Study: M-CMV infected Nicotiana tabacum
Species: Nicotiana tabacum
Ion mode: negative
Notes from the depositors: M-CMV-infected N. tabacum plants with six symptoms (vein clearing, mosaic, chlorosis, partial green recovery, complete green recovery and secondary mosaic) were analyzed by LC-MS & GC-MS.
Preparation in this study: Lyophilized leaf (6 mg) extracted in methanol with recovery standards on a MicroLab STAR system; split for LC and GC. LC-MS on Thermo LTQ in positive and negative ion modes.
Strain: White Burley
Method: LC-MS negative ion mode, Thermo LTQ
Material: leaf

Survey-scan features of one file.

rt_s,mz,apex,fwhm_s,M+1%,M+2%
355,665.2,6.9e3,4,-,-
356,480.5,1.1e5,2,31,7
356,542.0,5.0e4,2,28,-
356,860.7,1.4e4,8,-,-
356,570.1,1.2e4,2,39,-
356,556.3,1.1e4,2,24,-
356,789.6,1.9e4,33,-,-
356,541.3,1.1e4,3,-,-
356,873.0,8.7e3,3,-,-
356,848.5,7.0e3,22,-,-
356,397.2,6.3e3,3,-,-
356,765.7,6.0e3,5,-,-
356,129.0,7.1e3,86,-,-
356,396.4,6.3e3,3,-,-
358,862.3,1.1e4,19,32,-
359,861.3,1.9e4,11,-,-
360,779.7,1.3e4,5,61,18
360,747.2,2.7e4,6,50,18
360,396.9,1.6e4,2,25,-
360,353.0,1.1e4,2,-,-
360,773.7,9.3e3,4,-,-
360,873.0,7.2e3,5,-,-
361,747.4,3.4e4,6,39,14
361,847.4,1.2e4,15,-,-
361,383.5,6.0e3,3,-,-
361,111.9,4.4e4,114,-,-
362,907.4,3.0e4,4,52,20
363,848.3,5.6e3,4,-,-
363,411.6,6.2e3,4,33,-
364,745.3,6.6e3,6,-,-
365,185.1,1.9e4,91,-,-
365,166.1,7.2e3,114,-,-
365,764.8,6.8e3,2,-,-
365,837.7,2.3e4,3,53,23
366,843.7,1.4e4,6,48,-
366,847.0,1.1e4,5,-,-
367,721.6,6.6e4,7,36,12
367,328.4,2.0e4,3,-,-
367,777.7,1.4e4,8,51,-
367,371.4,7.5e3,3,-,-
